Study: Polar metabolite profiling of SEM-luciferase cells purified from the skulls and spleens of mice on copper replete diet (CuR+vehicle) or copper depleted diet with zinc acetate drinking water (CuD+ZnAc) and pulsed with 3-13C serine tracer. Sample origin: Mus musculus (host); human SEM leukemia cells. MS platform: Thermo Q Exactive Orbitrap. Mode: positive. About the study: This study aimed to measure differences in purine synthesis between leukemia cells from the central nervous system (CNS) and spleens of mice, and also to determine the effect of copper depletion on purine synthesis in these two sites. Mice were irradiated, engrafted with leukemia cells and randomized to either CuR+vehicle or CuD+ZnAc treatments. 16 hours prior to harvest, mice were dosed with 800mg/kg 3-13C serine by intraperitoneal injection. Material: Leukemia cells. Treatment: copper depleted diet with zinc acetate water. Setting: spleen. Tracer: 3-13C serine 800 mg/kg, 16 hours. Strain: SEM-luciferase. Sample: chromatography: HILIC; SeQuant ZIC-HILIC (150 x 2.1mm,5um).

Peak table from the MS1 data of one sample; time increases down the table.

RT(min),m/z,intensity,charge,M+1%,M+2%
8.29,126.054,1.7e5,-,-,-
8.31,370.079,4.1e5,-,-,-
8.31,159.028,3.6e5,-,-,-
8.33,173.055,2.4e5,-,-,-
8.33,131.050,1.6e5,-,-,-
8.33,202.179,1.5e5,-,-,-
8.33,200.183,1.5e5,-,-,-
8.35,360.133,5.0e5,1,26,-
8.35,258.047,3.9e5,-,-,-
8.35,337.060,2.4e5,-,-,-
8.35,198.075,1.4e5,-,-,-
8.37,276.062,7.9e5,-,-,-
8.37,218.063,2.7e5,-,-,-
8.37,454.093,1.8e5,-,-,-
8.37,198.148,1.6e5,-,-,-
8.37,485.045,1.5e5,-,-,-
8.37,297.070,1.5e5,-,-,-
8.37,577.379,1.3e5,-,-,-
8.37,391.027,1.2e5,-,-,-
8.39,394.057,7.8e5,-,-,-
8.39,177.086,6.5e5,-,-,-
8.39,369.066,5.7e5,-,-,-
8.39,237.001,3.8e5,-,-,-
8.39,106.111,3.7e5,-,-,-
8.39,253.085,3.6e5,-,-,-
8.39,105.113,3.4e5,-,-,-
8.39,104.134,3.3e5,-,-,-
8.39,255.010,3.0e5,-,-,-
8.39,477.053,2.7e5,-,-,-
8.39,459.048,2.7e5,-,-,-
8.39,428.114,2.4e5,-,-,-
8.39,552.066,2.4e5,-,-,-
8.39,198.052,2.4e5,-,-,-
8.39,393.062,2.3e5,-,-,-
8.39,553.027,2.2e5,-,-,-
8.39,314.971,2.2e5,-,-,-
8.39,170.117,2.0e5,-,-,-
8.39,430.039,1.8e5,-,-,-
8.39,179.063,1.7e5,-,-,-
8.39,418.939,1.6e5,-,-,-
8.41,189.086,6.2e5,-,-,-
8.41,111.007,3.7e5,-,-,-
8.41,323.131,3.5e5,-,-,-
8.41,434.994,3.2e5,-,-,-
8.41,321.065,3.0e5,-,-,-
8.41,460.990,1.7e5,-,-,-
8.41,159.157,1.6e5,-,-,-
8.41,270.095,1.6e5,-,-,-
8.41,128.034,1.5e5,-,-,-
8.41,313.000,9.9e4,-,-,-
8.43,319.049,5.2e5,-,-,-
8.43,234.072,4.1e5,-,-,-
8.43,329.047,2.9e5,-,-,-
8.43,178.122,2.8e5,-,-,-
8.43,195.068,2.4e5,-,-,-
8.43,115.038,1.7e5,-,-,-
8.43,141.065,1.2e5,-,-,-
8.45,276.989,6.8e5,-,-,-
8.45,377.068,6.1e5,-,-,-
8.45,375.034,3.6e5,-,-,-
8.45,157.060,3.5e5,-,-,-
8.45,154.049,2.6e5,-,-,-
8.45,363.036,2.5e5,-,-,-
8.45,104.112,2.4e5,-,-,-
8.45,289.045,2.0e5,-,-,-
8.45,412.019,2.0e5,-,-,-
8.45,196.059,1.9e5,-,-,-
8.45,405.078,1.5e5,-,-,-
8.45,190.107,1.3e5,-,-,-
8.46,398.991,7.9e5,-,-,-
8.46,190.070,2.9e5,-,-,-
8.46,348.074,2.8e5,-,-,-
8.46,245.071,2.0e5,-,-,-
8.46,329.034,1.6e5,-,-,-
8.48,342.087,7.9e5,-,-,-
8.48,105.104,6.1e5,-,-,-
8.48,257.071,5.7e5,-,-,-
8.48,347.042,5.0e5,-,-,-
8.48,377.010,3.4e5,-,-,-
8.48,345.026,2.4e5,-,-,-
8.48,385.024,2.4e5,-,-,-
8.48,308.086,2.1e5,-,-,-
8.48,445.952,1.9e5,-,-,-
8.48,209.042,1.8e5,-,-,-
8.48,391.066,1.5e5,-,-,-
8.48,152.070,1.3e5,-,-,-
8.48,124.039,1.1e5,-,-,-
8.50,290.077,5.1e5,-,-,-
8.50,433.070,4.1e5,-,-,-
8.50,301.041,3.7e5,-,-,-
8.50,415.062,3.4e5,-,-,-
8.50,397.996,2.2e5,-,-,-
8.50,284.070,1.8e5,-,-,-
8.52,294.073,6.8e5,-,-,-
8.52,326.094,5.7e5,-,-,-
8.52,258.512,5.1e5,-,-,-
8.52,291.059,5.0e5,-,-,-
8.52,515.999,4.5e5,-,-,-
8.52,375.022,3.5e5,-,-,-
8.52,365.977,3.1e5,-,-,-
8.52,416.045,2.8e5,-,-,-
8.52,538.010,1.8e5,-,-,-
8.52,129.102,1.6e5,-,-,-
8.52,264.064,1.6e5,-,-,-
8.54,252.102,6.2e5,-,-,-
8.54,155.042,5.9e5,-,-,-
8.54,339.985,5.0e5,-,-,-
8.54,566.009,3.9e5,-,-,-
8.54,73.273,3.6e5,-,-,-
8.54,115.050,3.2e5,-,-,-
8.54,471.005,3.2e5,-,-,-
8.54,196.012,2.7e5,-,-,-
8.54,168.043,2.4e5,-,-,-
8.54,743.051,2.1e5,-,-,-
8.54,71.938,2.0e5,-,-,-
8.54,340.071,1.6e5,-,-,-
8.56,375.073,3.4e5,-,-,-
8.56,425.021,2.6e5,-,-,-
8.56,227.180,2.2e5,-,-,-
8.56,323.083,1.6e5,-,-,-
8.58,683.075,5.6e5,-,-,-
8.58,131.046,4.5e5,-,-,-
8.58,287.045,3.7e5,-,-,-
8.58,490.062,3.7e5,-,-,-
8.58,80.049,2.7e5,-,-,-
8.58,75.031,2.4e5,-,-,-
8.58,91.713,2.3e5,-,-,-
8.58,442.053,2.0e5,-,-,-
8.60,104.103,7.9e5,-,-,-
8.60,511.036,7.2e5,-,-,-
8.60,513.048,6.5e5,1,43,-
8.60,107.065,3.4e5,-,-,-
8.60,463.073,3.3e5,-,-,-
8.60,367.983,3.2e5,-,-,-
8.60,91.713,2.6e5,-,-,-
8.60,119.085,2.6e5,-,-,-
8.60,368.981,2.6e5,-,-,-
8.60,89.054,2.5e5,-,-,-
8.62,130.009,3.3e5,-,-,-
8.62,558.133,2.4e5,-,-,-
8.62,312.103,2.0e5,-,-,-
8.64,130.045,7.1e5,-,-,-
8.64,482.062,4.2e5,-,-,-
8.64,79.043,3.8e5,-,-,-
8.64,584.112,3.6e5,-,-,-
8.64,273.067,3.2e5,-,-,-
8.64,810.475,3.0e5,-,-,-
8.64,630.095,3.0e5,-,-,-
8.64,130.056,2.9e5,-,-,-
8.64,224.073,2.8e5,-,-,-
8.64,667.052,2.7e5,-,-,-
8.64,104.112,2.5e5,-,-,-
8.64,310.059,2.4e5,-,-,-
8.64,117.065,1.7e5,-,-,-
8.64,266.115,1.5e5,-,-,-
8.64,114.114,1.4e5,-,-,-
8.65,85.028,6.7e5,-,-,-
8.65,390.062,5.4e5,-,-,-
8.65,172.060,4.6e5,-,-,-
8.65,328.067,3.8e5,-,-,-
8.65,729.016,3.3e5,-,-,-
8.65,130.088,2.9e5,-,-,-
8.65,683.031,2.5e5,-,-,-
8.65,294.104,1.6e5,-,-,-
8.67,647.111,4.2e5,-,-,-
8.67,153.070,4.2e5,-,-,-
8.67,168.157,3.6e5,-,-,-
8.67,351.134,3.4e5,-,-,-
8.67,396.177,2.6e5,-,-,-
8.67,236.973,2.4e5,-,-,-
8.67,490.111,2.4e5,-,-,-
8.67,577.380,1.8e5,-,-,-
8.69,184.062,8.0e5,-,-,-
8.69,192.023,7.4e5,-,-,-
8.69,537.007,7.0e5,-,-,-
8.69,484.072,6.0e5,-,-,-
8.69,335.023,4.7e5,-,-,-
8.69,629.093,4.1e5,-,-,-
8.69,339.030,3.4e5,-,-,-
8.69,726.983,3.1e5,-,-,-
8.69,400.284,2.7e5,-,-,-
8.69,523.038,2.5e5,-,-,-
8.69,535.029,2.2e5,-,-,-
8.69,711.006,2.1e5,-,-,-
8.69,568.047,2.0e5,-,-,-
8.69,96.044,1.9e5,-,-,-
8.69,338.072,1.7e5,-,-,-
8.71,148.072,6.1e5,-,-,-
8.71,373.056,4.8e5,-,-,-
8.71,520.082,3.5e5,-,-,-
8.71,497.038,3.5e5,-,-,-
8.71,570.423,2.7e5,-,-,-
8.71,461.332,2.6e5,-,-,-
8.71,226.119,2.3e5,-,-,-
8.71,256.169,2.2e5,-,-,-
8.71,211.069,1.9e5,-,-,-
8.71,210.078,1.8e5,-,-,-
8.71,260.019,1.7e5,-,-,-
8.71,227.099,1.7e5,-,-,-
8.73,536.058,4.3e5,-,-,-
8.73,336.312,3.7e5,-,-,-
8.73,254.013,3.1e5,-,-,-
8.73,136.039,3.0e5,-,-,-
8.73,135.101,2.0e5,-,-,-
8.73,305.075,1.6e5,-,-,-
8.75,228.087,6.0e5,-,-,-
8.75,184.060,5.8e5,-,-,-
8.75,394.331,3.3e5,-,-,-
8.75,184.086,3.1e5,-,-,-
8.75,154.049,2.7e5,-,-,-
8.75,182.080,2.6e5,-,-,-
8.75,605.977,2.4e5,-,-,-
8.75,275.079,1.8e5,-,-,-
8.75,282.123,1.6e5,-,-,-
8.75,538.101,1.5e5,-,-,-
8.77,222.026,6.3e5,-,-,-
8.77,431.093,4.5e5,-,-,-
8.77,184.005,4.0e5,-,-,-
8.77,421.088,3.6e5,-,-,-
8.77,291.059,2.6e5,-,-,-
8.77,548.107,2.6e5,-,-,-
8.77,708.455,2.5e5,-,-,-
8.77,86.060,2.0e5,-,-,-
8.77,389.101,1.9e5,-,-,-
8.77,379.068,1.4e5,-,-,-
8.79,516.119,3.6e5,-,-,-
8.79,280.093,2.4e5,-,-,-
8.79,448.078,2.0e5,-,-,-
8.81,464.053,4.5e5,-,-,-
8.81,410.051,3.8e5,-,-,-
8.81,86.096,2.6e5,-,-,-
8.81,185.091,2.5e5,-,-,-
8.81,312.103,2.3e5,-,-,-
8.81,363.171,2.2e5,-,-,-
8.81,220.078,2.1e5,-,-,-
8.81,166.026,2.0e5,-,-,-
8.81,540.010,1.7e5,-,-,-
8.83,117.138,3.8e5,-,-,-
8.83,242.122,3.5e5,-,-,-
8.83,73.076,2.3e5,-,-,-
8.83,412.090,2.3e5,-,-,-
8.85,263.079,5.0e5,-,-,-
8.85,92.046,3.5e5,-,-,-
8.85,180.086,3.2e5,-,-,-
8.85,354.320,2.9e5,-,-,-
8.85,109.076,2.6e5,-,-,-
8.85,98.060,2.4e5,-,-,-
8.85,209.152,2.3e5,-,-,-
8.85,297.123,2.0e5,-,-,-
8.85,207.016,2.0e5,-,-,-
8.85,403.008,2.0e5,-,-,-
8.85,365.978,1.9e5,-,-,-
8.85,401.129,1.7e5,-,-,-
8.85,358.055,1.7e5,-,-,-
8.85,136.111,1.6e5,-,-,-
8.85,538.010,1.5e5,-,-,-
8.86,720.092,5.2e5,-,-,-
8.86,157.060,4.0e5,-,-,-
8.86,345.089,3.3e5,-,-,-
8.86,138.054,3.0e5,-,-,-
8.86,322.988,2.4e5,-,-,-
8.86,658.476,2.4e5,-,-,-
8.86,210.194,2.1e5,-,-,-
8.86,272.164,1.7e5,-,-,-
8.86,246.150,1.2e5,-,-,-
8.88,139.987,2.3e5,-,-,-
8.88,158.092,1.9e5,-,-,-
8.90,182.164,3.2e5,-,-,-
8.90,141.065,2.8e5,-,-,-
8.90,160.073,2.6e5,-,-,-
8.90,151.096,2.3e5,-,-,-
8.90,133.096,1.6e5,-,-,-
8.92,691.105,4.3e5,-,-,-
8.92,477.052,3.2e5,-,-,-
8.92,114.115,2.3e5,-,-,-
8.92,367.972,1.8e5,-,-,-
8.92,214.069,1.7e5,-,-,-
8.92,479.017,1.6e5,-,-,-
8.92,184.132,1.6e5,-,-,-
8.92,121.044,1.3e5,-,-,-
8.92,165.018,1.1e5,-,-,-
8.94,198.084,7.4e5,-,-,-
8.94,115.086,5.6e5,-,-,-
8.94,114.054,5.5e5,-,-,-
8.94,710.083,4.2e5,-,-,-
8.94,177.099,4.1e5,-,-,-
8.94,70.065,3.7e5,-,-,-
8.94,178.008,3.0e5,-,-,-
8.94,324.031,2.4e5,-,-,-
8.94,89.107,2.1e5,-,-,-
8.94,570.095,2.1e5,-,-,-
8.94,245.188,1.5e5,-,-,-
8.96,200.102,3.7e5,-,-,-
8.96,102.091,1.8e5,-,-,-
8.96,280.153,1.6e5,-,-,-
8.96,264.040,1.5e5,-,-,-
8.96,746.571,1.4e5,-,-,-
8.96,143.045,1.2e5,-,-,-
8.98,131.162,5.6e5,-,-,-
8.98,518.223,3.2e5,-,-,-
8.98,458.281,3.1e5,-,-,-
8.98,184.007,2.4e5,-,-,-
8.98,272.009,2.1e5,-,-,-
8.98,407.059,1.8e5,-,-,-
8.98,563.088,1.8e5,-,-,-
8.98,758.536,1.7e5,-,-,-
8.98,230.170,1.5e5,-,-,-
8.98,340.972,1.3e5,-,-,-
9.00,542.991,7.2e5,1,29,-
9.00,548.999,4.0e5,-,-,-
9.00,376.007,3.4e5,-,-,-
9.00,472.100,3.3e5,-,-,-
9.00,300.190,3.2e5,-,-,-
9.00,317.042,3.1e5,-,-,-
9.00,290.018,2.1e5,-,-,-
9.00,343.279,2.1e5,-,-,-
9.00,196.060,2.0e5,-,-,-
9.00,309.067,2.0e5,-,-,-
9.00,630.049,2.0e5,-,-,-
9.00,224.073,1.8e5,-,-,-
9.00,198.036,1.7e5,-,-,-
9.00,112.075,1.7e5,-,-,-
9.00,329.047,1.7e5,-,-,-
9.00,126.266,1.7e5,-,-,-
9.02,459.048,6.7e5,1,22,-
9.02,272.993,4.0e5,-,-,-
9.02,389.052,2.2e5,-,-,-
9.02,306.047,2.2e5,-,-,-
9.02,401.118,2.1e5,-,-,-
9.02,723.479,2.1e5,-,-,-
9.04,614.450,1.8e5,-,-,-
9.04,256.169,1.4e5,-,-,-
9.04,172.188,1.3e5,-,-,-
9.06,859.043,3.0e5,-,-,-
9.06,216.982,3.0e5,-,-,-
9.06,284.043,2.3e5,-,-,-
9.06,353.308,1.7e5,-,-,-
9.06,302.052,1.6e5,-,-,-
9.06,370.149,1.6e5,-,-,-
9.06,863.041,1.5e5,-,-,-
9.06,101.115,1.5e5,-,-,-
9.06,274.989,1.5e5,-,-,-
9.06,109.101,1.4e5,-,-,-
9.06,143.039,1.1e5,-,-,-
9.08,412.367,6.1e5,1,32,-
9.08,560.045,4.6e5,-,-,-
9.08,392.965,2.9e5,-,-,-
9.08,301.041,2.5e5,-,-,-
9.08,438.195,2.2e5,-,-,-
9.08,463.062,1.9e5,-,-,-
9.08,438.070,1.8e5,-,-,-
9.08,861.041,1.7e5,-,-,-
9.08,214.045,1.7e5,-,-,-
9.08,665.430,1.7e5,-,-,-
9.08,156.149,1.6e5,-,-,-
9.09,448.022,7.0e5,1,32,-
9.09,410.352,6.7e5,-,-,-
9.09,336.126,4.7e5,-,-,-
9.09,376.974,4.5e5,-,-,-
9.09,302.232,3.6e5,-,-,-
9.09,345.018,3.6e5,-,-,-
9.09,321.079,3.4e5,-,-,-
9.09,526.992,3.0e5,-,-,-
9.09,398.060,3.0e5,-,-,-
9.09,378.970,2.5e5,-,-,-
9.09,378.050,2.5e5,-,-,-
9.09,681.450,2.3e5,-,-,-
9.09,528.989,2.1e5,-,-,-
9.09,226.119,1.9e5,-,-,-
9.09,482.168,1.8e5,-,-,-
9.09,380.970,1.8e5,-,-,-
9.09,442.338,1.7e5,-,-,-
9.09,386.143,1.5e5,-,-,-
9.09,228.228,1.4e5,-,-,-
9.09,315.086,1.4e5,-,-,-
9.09,193.001,1.4e5,-,-,-
9.09,118.061,1.2e5,-,-,-
9.11,321.040,5.6e5,-,-,-
9.11,810.568,3.2e5,1,58,-
9.11,390.968,3.0e5,-,-,-
9.11,435.194,2.4e5,-,-,-
9.11,854.048,2.4e5,-,-,-
9.11,379.087,2.1e5,-,-,-
9.11,280.153,1.9e5,-,-,-
9.11,247.160,1.7e5,-,-,-
9.11,533.354,1.7e5,-,-,-
9.11,186.148,1.4e5,-,-,-
9.13,200.183,1.5e5,-,-,-
9.13,449.312,1.4e5,-,-,-
9.13,394.961,1.4e5,-,-,-
9.15,521.995,3.3e5,-,-,-
9.15,193.007,2.1e5,-,-,-
9.17,426.346,2.6e5,-,-,-
9.17,787.572,2.3e5,-,-,-
9.17,442.093,2.3e5,-,-,-
9.17,234.072,1.8e5,-,-,-
9.17,752.483,1.5e5,-,-,-
9.17,156.101,1.3e5,-,-,-
9.17,489.331,1.3e5,-,-,-
9.17,213.046,1.2e5,-,-,-
